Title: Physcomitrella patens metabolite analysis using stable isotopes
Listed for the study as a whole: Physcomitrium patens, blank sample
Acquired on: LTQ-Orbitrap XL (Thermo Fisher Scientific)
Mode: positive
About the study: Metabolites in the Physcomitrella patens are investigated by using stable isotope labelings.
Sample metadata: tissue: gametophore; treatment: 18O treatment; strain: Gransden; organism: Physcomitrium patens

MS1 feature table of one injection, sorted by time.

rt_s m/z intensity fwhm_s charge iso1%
926 188.646 2.1e5 14 - -
926 188.612 2.1e5 15 - -
926 169.902 2.1e5 9 - -
926 578.391 2.1e5 9 - -
926 393.225 1.9e5 9 - -
926 578.274 1.9e5 13 - -
926 148.124 1.8e5 12 - -
926 192.670 1.7e5 12 - -
926 188.608 1.7e5 15 - -
926 188.650 1.7e5 12 - -
926 340.301 1.6e5 12 - -
926 394.227 1.5e5 9 - -
926 198.328 1.4e5 15 - -
926 188.656 1.4e5 18 - -
926 170.394 1.2e5 9 - -
926 578.484 1.2e5 12 - -
928 368.223 8.2e5 9 2 35
928 392.223 3.1e5 9 2 43
928 280.232 3.0e5 9 - -
928 188.639 2.5e5 14 - -
928 578.298 2.2e5 17 - -
928 578.258 2.2e5 9 - -
928 578.212 1.7e5 12 - -
928 578.192 1.6e5 12 - -
928 472.681 1.5e5 17 - -
928 245.186 1.5e5 12 - -
928 198.326 1.5e5 9 - -
928 188.600 1.4e5 15 - -
928 578.326 1.2e5 12 - -
928 340.039 1.2e5 14 - -
928 680.655 1.2e5 15 - -
929 170.170 7.4e5 12 2 20
929 115.075 4.8e5 6 - -
929 397.134 4.2e5 11 - -
929 957.368 3.9e5 17 1 34
929 379.124 3.7e5 19 - -
929 170.655 3.0e5 6 - -
929 479.187 2.9e5 17 2 58
929 578.317 2.3e5 11 - -
929 648.340 2.2e5 12 2 83
929 339.259 2.0e5 14 - -
929 361.113 1.9e5 11 - -
929 134.107 1.8e5 9 - -
929 578.379 1.7e5 10 - -
929 281.232 1.4e5 15 - -
929 339.411 1.3e5 9 - -
929 197.634 1.2e5 14 - -
929 735.439 1.2e5 20 - -
931 589.270 6.2e5 6 - -
931 312.165 6.2e5 9 1 15
931 570.332 4.5e5 8 1 25
931 171.664 3.9e5 9 - -
931 340.321 3.5e5 17 - -
931 633.444 3.2e5 11 1 36
931 133.086 3.0e5 9 - -
931 606.297 2.5e5 5 - -
931 464.291 2.1e5 7 - -
931 219.134 1.6e5 11 - -
931 578.019 1.3e5 9 - -
932 221.092 4.8e5 20 1 18
932 414.161 2.7e5 12 - -
934 342.215 5.4e5 8 2 34
934 195.088 1.3e5 9 - -
934 220.108 1.1e5 8 - -
936 420.085 5.3e5 15 1 16
936 393.213 1.6e5 9 - -
936 195.155 1.3e5 8 - -
936 620.312 1.2e5 9 1 31
937 418.080 5.5e5 11 1 16
937 195.648 5.4e5 8 - -
937 335.207 5.1e5 8 2 33
937 242.085 4.1e5 9 - -
937 422.089 3.0e5 17 - -
937 288.171 2.5e5 6 - -
937 424.093 1.7e5 8 - -
937 223.096 1.3e5 23 - -
937 339.294 1.3e5 14 - -
937 417.213 1.2e5 6 - -
939 359.280 2.6e5 8 - -
939 196.157 2.2e5 9 - -
939 281.123 2.0e5 9 - -
939 246.145 1.7e5 8 - -
939 244.089 1.6e5 8 - -
939 119.070 1.5e5 9 - -
940 180.144 7.5e5 8 2 17
940 386.181 4.4e5 8 1 23
940 610.224 2.6e5 24 1 40
940 163.152 2.6e5 10 - -
940 298.150 2.4e5 11 - -
940 445.134 1.5e5 11 - -
942 170.152 8.1e5 10 - -
942 280.231 1.4e5 11 - -
942 260.161 1.4e5 10 - -
942 237.123 1.1e5 10 - -
943 390.122 6.5e5 8 1 20
943 546.800 5.2e5 8 2 50
943 460.158 3.1e5 8 1 28
943 280.229 2.3e5 10 - -
943 375.289 1.4e5 13 - -
943 245.595 1.3e5 7 - -
943 122.027 1.2e5 8 - -
943 339.288 1.2e5 10 1 37
945 340.309 5.5e5 13 - -
945 316.085 4.6e5 10 1 12
945 440.166 2.7e5 8 - -
945 170.146 2.5e5 10 - -
945 479.187 2.0e5 15 - -
945 378.149 1.5e5 15 - -
947 570.332 4.8e5 12 1 26
947 392.223 4.1e5 8 2 37
947 393.225 2.0e5 12 2 43
947 232.027 1.3e5 10 - -
947 394.227 1.2e5 8 - -
947 783.439 1.2e5 8 - -
948 466.169 2.1e5 10 1 26
948 402.195 2.0e5 8 3 83
950 462.161 5.9e5 10 1 24
950 147.044 5.6e5 10 1 10
950 173.136 4.7e5 12 - -
950 361.077 2.5e5 8 - -
950 149.048 2.2e5 8 - -
950 283.081 1.8e5 8 - -
950 215.657 1.3e5 13 - -
952 180.138 3.9e5 10 - -
952 214.655 2.3e5 13 - -
952 276.108 1.7e5 13 - -
952 398.148 1.3e5 8 - -
953 377.648 3.8e5 15 1 18
953 604.144 1.4e5 17 - -
953 179.138 1.4e5 8 - -
955 262.129 2.5e5 14 - -
955 392.150 1.3e5 7 - -
955 1145.382 1.3e5 9 1 57
956 730.406 7.0e5 11 1 37
956 163.152 6.4e5 7 2 14
956 325.296 3.6e5 7 1 17
956 783.195 3.5e5 7 - -
956 568.261 1.2e5 14 1 43
958 396.101 2.5e5 10 1 18
958 144.048 1.9e5 10 - -
959 317.123 5.5e5 20 1 13
959 836.228 2.9e5 7 1 42
959 233.150 2.3e5 10 - -
959 606.149 2.0e5 17 - -
959 840.237 1.2e5 7 1 43
961 750.375 5.2e5 7 1 38
961 180.643 3.8e5 6 - -
961 203.139 3.8e5 9 1 9
961 149.048 2.2e5 9 - -
961 189.123 1.9e5 10 - -
961 267.134 1.9e5 9 - -
962 273.779 7.1e5 9 3 33
962 410.165 5.7e5 9 2 42
962 402.207 2.1e5 6 2 47
962 403.210 1.7e5 8 - -
964 286.191 3.5e5 11 1 15
965 214.655 5.5e5 6 2 20
965 180.147 5.5e5 12 - -
965 180.151 2.8e5 6 - -
965 180.137 2.7e5 8 2 21
965 265.112 2.4e5 16 - -
965 180.135 2.3e5 8 2 24
965 368.155 1.5e5 14 1 18
965 133.086 1.5e5 12 - -
965 359.290 1.3e5 11 - -
965 327.210 1.2e5 8 2 56
965 312.165 1.2e5 12 - -
967 271.093 5.0e5 9 1 12
967 315.107 4.9e5 9 1 13
967 337.194 4.7e5 8 2 34
967 334.138 4.1e5 8 1 11
967 236.678 3.8e5 9 2 33
967 180.139 2.9e5 11 2 19
967 215.657 2.7e5 9 2 27
967 273.097 2.6e5 9 1 9
967 317.112 1.9e5 9 - -
967 219.065 1.5e5 9 - -
967 279.086 1.5e5 9 1 14
967 338.196 1.4e5 9 2 46
970 195.088 1.5e5 111 - -
972 364.124 1.5e5 10 - -
972 366.128 1.4e5 10 - -
973 335.127 1.6e5 17 1 15
975 456.154 3.6e5 19 1 18
975 247.129 2.3e5 9 - -
975 554.154 1.4e5 8 1 21
976 354.191 2.3e5 8 1 28
976 420.085 1.4e5 9 - -
976 238.598 1.4e5 6 - -
976 180.123 1.4e5 8 - -
976 231.170 1.3e5 11 - -
976 418.080 1.3e5 13 - -
976 413.142 1.2e5 13 - -
978 286.191 8.4e5 8 1 20
978 300.207 3.8e5 8 1 18
978 261.145 3.5e5 8 1 11
978 181.144 3.3e5 6 2 37
978 244.145 2.7e5 8 1 14
978 363.202 2.4e5 11 2 37
978 353.189 2.3e5 8 2 43
978 216.150 1.9e5 8 - -
978 357.215 1.5e5 8 2 37
979 180.151 4.8e5 9 2 21
979 359.273 3.9e5 8 - -
979 180.135 3.8e5 11 2 19
979 359.288 3.7e5 9 1 19
979 329.194 3.5e5 11 1 12
979 342.233 3.1e5 6 2 38
979 343.235 3.0e5 8 2 42
979 180.131 3.0e5 8 2 23
979 180.154 2.7e5 9 2 22
979 180.156 2.7e5 9 2 22
979 356.212 2.6e5 8 2 44
979 180.133 2.2e5 9 2 39
979 476.178 2.0e5 9 1 37
979 711.418 1.7e5 12 1 38
979 165.137 1.6e5 14 - -
979 120.081 1.4e5 9 - -
981 362.194 5.2e5 8 2 40
981 723.381 3.4e5 8 1 39
981 180.162 1.3e5 11 2 27
981 395.257 1.2e5 12 1 18
982 180.643 6.3e5 8 - -
982 417.734 3.5e5 6 2 37
982 180.153 1.9e5 11 2 31
982 163.133 1.7e5 17 - -
984 725.397 2.2e5 14 1 35
986 234.097 1.2e5 11 - -
987 355.149 4.3e5 14 1 15
987 335.134 3.6e5 15 1 16
987 370.171 2.7e5 16 1 18
987 337.138 1.6e5 15 1 16
989 474.173 7.0e5 17 1 21
989 133.086 1.7e5 19 - -
989 115.075 1.2e5 11 - -
989 312.165 1.2e5 13 - -
990 514.215 8.1e5 8 1 25
990 365.108 3.2e5 17 1 17
992 215.662 5.6e5 8 2 26
992 382.134 3.6e5 19 1 13
992 521.245 2.8e5 12 1 21
992 493.214 2.6e5 16 1 21
992 270.145 1.3e5 8 - -
992 380.648 1.2e5 13 2 44
994 249.061 3.1e5 15 1 10
994 378.644 2.2e5 13 2 42
994 377.641 2.0e5 13 - -
994 379.646 1.9e5 13 2 31
994 317.123 1.8e5 15 1 19
994 119.070 1.3e5 16 - -
997 352.139 6.2e5 20 - -
997 520.112 2.8e5 22 1 22
997 392.149 1.6e5 9 1 19
997 341.206 1.3e5 12 1 16
999 954.368 4.6e5 13 1 46
999 477.687 4.4e5 11 1 21
999 378.139 1.5e5 11 - -
999 380.144 1.2e5 9 - -
1001 383.155 2.4e5 15 1 14
1001 385.159 1.3e5 11 1 36
1001 396.177 1.2e5 17 1 14
1003 376.124 4.5e5 22 1 14
1003 378.128 2.2e5 23 1 17
1003 341.087 1.6e5 11 1 14
1004 317.207 1.4e5 17 1 14
1004 248.095 1.3e5 10 - -
1006 666.318 3.8e5 10 1 28
1006 117.091 3.7e5 12 1 7
1006 649.292 1.7e5 10 1 27
1006 708.292 1.7e5 8 1 28
1006 691.266 1.6e5 8 1 28
1006 370.207 1.6e5 10 1 12
1006 210.551 1.5e5 13 2 15
1006 363.105 1.4e5 12 - -
1006 487.202 1.2e5 10 - -
1009 396.187 2.0e5 10 1 18
1009 281.099 1.8e5 11 1 11
1009 414.161 1.5e5 17 - -
1009 379.124 1.5e5 19 1 18
1009 292.121 1.4e5 15 - -
1010 288.192 7.6e5 11 1 12
1010 173.136 4.7e5 9 2 19
1010 585.287 3.6e5 15 1 23
1010 260.161 2.3e5 11 - -
1010 345.265 2.1e5 8 - -
1010 779.258 1.9e5 9 1 34
1010 378.202 1.7e5 11 1 19
1012 243.686 5.7e5 11 2 25
1012 231.170 2.3e5 11 1 10
1012 454.156 1.9e5 13 1 16
1014 331.102 1.4e5 27 1 16
1016 448.194 5.4e5 15 1 20
1016 274.176 4.6e5 10 1 10
1016 261.151 2.3e5 8 - -
1016 261.157 2.0e5 7 - -
1016 261.130 1.6e5 12 - -
1016 261.133 1.5e5 12 - -
1016 657.271 1.4e5 9 1 32
1018 521.282 7.9e5 7 1 20
1018 705.271 4.0e5 12 1 37
1018 132.102 3.5e5 18 1 8
1018 262.142 2.1e5 10 - -
1018 673.328 2.0e5 8 1 30
1018 613.282 1.8e5 9 1 22
1018 709.280 1.6e5 12 1 30
1018 671.323 1.5e5 8 1 26
1018 567.276 1.4e5 12 1 21
1019 555.276 4.4e5 8 1 24
1019 261.135 1.5e5 10 - -
1019 261.154 1.4e5 10 - -
1021 391.253 7.3e5 8 1 22
1021 133.086 2.4e5 9 - -
1021 245.186 2.0e5 9 1 14
1021 312.165 1.7e5 9 - -
1021 197.128 1.4e5 8 2 32
1022 445.134 4.7e5 14 1 16
1022 447.138 2.9e5 14 1 21
1022 424.093 2.8e5 12 1 17
1022 309.097 2.6e5 14 1 16
1022 326.069 2.2e5 12 1 16
1022 180.643 1.6e5 7 - -
1022 311.101 1.4e5 14 - -
1022 223.660 1.3e5 8 - -
1024 422.089 6.9e5 10 1 21
1024 351.192 1.5e5 6 2 43
1024 784.197 1.2e5 10 1 23
1027 739.413 7.3e5 7 1 36
1027 231.050 2.8e5 29 - -
1027 369.128 2.3e5 27 - -
1027 733.240 1.9e5 7 - -
1028 165.043 1.6e5 12 - -
1030 214.655 7.1e5 8 2 20
1030 261.108 4.1e5 16 1 10
1030 163.039 3.7e5 11 - -
1030 215.657 2.8e5 8 2 26
1030 388.088 1.9e5 8 - -
1030 263.112 1.5e5 15 - -
1030 185.058 1.2e5 11 - -
1031 181.050 7.2e5 11 1 11
1031 345.107 5.4e5 11 1 17
1031 347.111 2.5e5 13 - -
1031 173.136 2.3e5 8 - -
1031 223.108 1.7e5 9 - -
1031 220.118 1.2e5 8 - -
1033 743.350 6.2e5 17 1 36
1033 372.179 5.8e5 17 2 40
1033 359.202 5.4e5 8 2 25
1033 187.163 4.5e5 14 2 22
1033 187.139 4.5e5 12 2 30
1033 373.181 3.7e5 15 2 45
1033 187.130 3.2e5 6 2 17
1033 747.359 3.2e5 17 1 32
1033 317.202 2.9e5 9 1 34
1033 374.183 2.9e5 17 2 43
1033 187.171 2.8e5 9 2 25
1033 187.169 2.6e5 11 2 27
1033 360.204 2.6e5 6 2 38
1033 187.132 2.5e5 12 2 22
1033 187.173 2.4e5 11 2 23
1033 187.134 2.3e5 8 2 24
1033 188.657 2.3e5 9 - -
1033 375.185 2.2e5 8 1 41
1033 373.280 2.1e5 12 - -
1033 681.407 1.9e5 8 - -
1033 529.247 1.9e5 8 2 59
1033 530.249 1.7e5 6 - -
1033 187.448 1.4e5 8 - -
1033 578.128 1.3e5 8 - -
1033 578.118 1.2e5 8 - -
1033 341.207 1.2e5 8 - -
1034 247.165 6.3e5 9 1 14
1034 314.223 6.2e5 11 1 23
1034 187.656 6.1e5 8 1 9
1034 188.152 4.8e5 11 2 25
1034 350.135 3.1e5 14 - -
1034 300.207 2.6e5 9 - -
1034 373.313 2.5e5 12 1 31
1034 188.632 1.6e5 9 - -
1034 188.625 1.6e5 11 - -
1034 188.621 1.5e5 11 - -
1034 188.636 1.4e5 11 - -
1034 376.210 1.3e5 5 - -
1034 352.139 1.2e5 11 - -
1034 188.644 1.2e5 12 2 32
1036 187.142 6.0e5 11 2 31
1036 244.145 5.4e5 8 1 12
1036 187.161 4.8e5 11 2 22
1036 187.658 4.0e5 11 1 14
1036 187.167 3.9e5 11 2 11
1036 187.164 3.4e5 12 2 22
1036 120.081 2.3e5 12 - -
1036 187.662 1.4e5 9 - -
1036 349.223 1.2e5 8 - -
1036 340.217 1.2e5 8 - -
1036 216.150 1.2e5 9 - -
1037 392.241 7.4e5 9 2 36
1037 187.144 4.7e5 18 2 28
1037 373.285 4.1e5 9 - -
1037 394.246 3.7e5 9 2 43
1037 785.480 3.7e5 9 1 44
